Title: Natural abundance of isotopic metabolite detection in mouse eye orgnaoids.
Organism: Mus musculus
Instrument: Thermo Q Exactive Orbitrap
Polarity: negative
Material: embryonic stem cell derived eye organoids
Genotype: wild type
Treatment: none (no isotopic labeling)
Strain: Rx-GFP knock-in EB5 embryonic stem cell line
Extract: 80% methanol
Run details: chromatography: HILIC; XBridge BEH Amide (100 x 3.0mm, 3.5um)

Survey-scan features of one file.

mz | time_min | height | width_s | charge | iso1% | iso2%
116.079 | 8.64 | 3.6e5 | 32 | - | - | -
238.025 | 8.64 | 2.0e5 | 11 | - | - | -
344.073 | 8.67 | 1.0e6 | 10 | 1 | 20 | -
184.059 | 8.67 | 8.5e5 | 11 | - | - | -
351.008 | 8.67 | 8.5e5 | 6 | - | - | -
746.989 | 8.67 | 8.2e5 | 6 | - | - | -
433.011 | 8.67 | 7.9e5 | 6 | - | - | -
176.027 | 8.67 | 7.7e5 | 10 | - | - | -
558.036 | 8.67 | 7.3e5 | 6 | - | - | -
517.116 | 8.67 | 6.8e5 | 6 | - | - | -
284.051 | 8.67 | 6.3e5 | 8 | - | - | -
157.012 | 8.67 | 5.7e5 | 19 | - | - | -
242.101 | 8.67 | 3.6e5 | 14 | - | - | -
198.067 | 8.67 | 3.3e5 | 11 | - | - | -
230.047 | 8.67 | 3.3e5 | 18 | - | - | -
378.956 | 8.67 | 2.8e5 | 5 | - | - | -
185.062 | 8.67 | 2.5e5 | 11 | - | - | -
388.984 | 8.67 | 2.5e5 | 11 | - | - | -
419.139 | 8.70 | 9.9e5 | 6 | - | - | -
706.072 | 8.70 | 9.5e5 | 6 | - | - | -
501.141 | 8.70 | 7.6e5 | 6 | - | - | -
310.088 | 8.70 | 7.1e5 | 10 | - | - | -
788.077 | 8.70 | 6.3e5 | 5 | - | - | -
515.014 | 8.70 | 6.0e5 | 6 | - | - | -
583.146 | 8.70 | 5.9e5 | 8 | - | - | -
392.092 | 8.70 | 5.8e5 | 6 | - | - | -
426.076 | 8.70 | 5.8e5 | 8 | - | - | -
292.041 | 8.70 | 5.6e5 | 13 | - | - | -
597.018 | 8.70 | 4.8e5 | 6 | - | - | -
148.980 | 8.70 | 4.3e5 | 24 | - | - | -
508.079 | 8.70 | 4.0e5 | 10 | - | - | -
366.055 | 8.70 | 4.0e5 | 11 | - | - | -
474.094 | 8.70 | 3.9e5 | 6 | - | - | -
448.058 | 8.70 | 3.9e5 | 6 | - | - | -
298.151 | 8.70 | 3.6e5 | 16 | - | - | -
267.096 | 8.70 | 3.4e5 | 10 | - | - | -
240.049 | 8.70 | 3.3e5 | 11 | - | - | -
269.148 | 8.70 | 3.1e5 | 10 | - | - | -
231.095 | 8.70 | 3.0e5 | 14 | - | - | -
204.048 | 8.70 | 3.0e5 | 18 | - | - | -
679.024 | 8.70 | 2.9e5 | 16 | - | - | -
253.117 | 8.70 | 2.9e5 | 16 | - | - | -
283.041 | 8.70 | 2.5e5 | 31 | - | - | -
747.155 | 8.70 | 2.2e5 | 6 | - | - | -
378.138 | 8.70 | 2.0e5 | 11 | - | - | -
185.054 | 8.70 | 1.9e5 | 11 | - | - | -
348.065 | 8.70 | 1.8e5 | 6 | - | - | -
199.072 | 8.70 | 1.8e5 | 14 | - | - | -
200.054 | 8.70 | 1.7e5 | 18 | - | - | -
227.101 | 8.70 | 1.2e5 | 16 | - | - | -
733.017 | 8.73 | 2.3e5 | 32 | - | - | -
665.149 | 8.73 | 2.3e5 | 8 | - | - | -
638.104 | 8.73 | 1.9e5 | 10 | - | - | -
672.087 | 8.73 | 1.9e5 | 10 | - | - | -
92.929 | 8.73 | 1.6e5 | 8 | - | - | -
530.060 | 8.73 | 1.6e5 | 19 | - | - | -
365.044 | 8.73 | 1.2e5 | 18 | - | - | -
308.099 | 8.75 | 5.9e5 | 10 | - | - | -
854.107 | 8.75 | 3.9e5 | 11 | - | - | -
374.045 | 8.75 | 3.7e5 | 11 | - | - | -
141.035 | 8.75 | 3.4e5 | 16 | - | - | -
246.075 | 8.75 | 3.0e5 | 14 | - | - | -
254.034 | 8.75 | 2.9e5 | 34 | - | - | -
256.040 | 8.75 | 2.9e5 | 35 | - | - | -
456.048 | 8.75 | 2.7e5 | 10 | - | - | -
305.040 | 8.75 | 2.5e5 | 8 | - | - | -
538.050 | 8.75 | 1.6e5 | 11 | - | - | -
666.056 | 8.75 | 1.1e5 | 13 | - | - | -
170.968 | 8.75 | 1.1e5 | 26 | - | - | -
813.020 | 8.78 | 7.5e5 | 31 | 1 | 25 | -
270.091 | 8.78 | 4.0e5 | 32 | - | - | -
622.109 | 8.78 | 2.7e5 | 13 | - | - | -
754.094 | 8.78 | 2.5e5 | 11 | - | - | -
764.034 | 8.78 | 2.1e5 | 24 | - | - | -
188.046 | 8.78 | 2.0e5 | 35 | - | - | -
185.043 | 8.78 | 9.9e4 | 14 | - | - | -
294.093 | 8.81 | 8.8e5 | 55 | - | - | -
199.969 | 8.81 | 6.8e5 | 14 | - | - | -
608.991 | 8.81 | 5.7e5 | 63 | - | - | -
650.015 | 8.81 | 5.7e5 | 32 | 1 | 50 | -
619.022 | 8.81 | 4.8e5 | 60 | - | - | -
338.044 | 8.81 | 3.3e5 | 19 | - | - | -
173.032 | 8.81 | 2.9e5 | 29 | - | - | -
105.020 | 8.81 | 2.8e5 | 14 | - | - | -
528.984 | 8.81 | 2.8e5 | 52 | - | - | -
447.035 | 8.81 | 2.6e5 | 19 | - | - | -
590.082 | 8.81 | 2.6e5 | 14 | - | - | -
210.008 | 8.81 | 2.4e5 | 26 | - | - | -
887.039 | 8.81 | 2.3e5 | 52 | - | - | -
209.067 | 8.81 | 2.2e5 | 32 | - | - | -
895.025 | 8.81 | 2.1e5 | 23 | - | - | -
268.104 | 8.81 | 2.0e5 | 24 | - | - | -
376.125 | 8.81 | 1.8e5 | 16 | - | - | -
144.024 | 8.81 | 1.7e5 | 66 | - | - | -
223.110 | 8.81 | 1.6e5 | 56 | - | - | -
528.092 | 8.81 | 1.3e5 | 11 | - | - | -
222.668 | 8.81 | 1.2e5 | 23 | - | - | -
455.014 | 8.83 | 8.1e5 | 55 | 1 | 47 | -
537.016 | 8.83 | 7.6e5 | 45 | - | - | -
140.839 | 8.83 | 7.4e5 | 37 | - | - | -
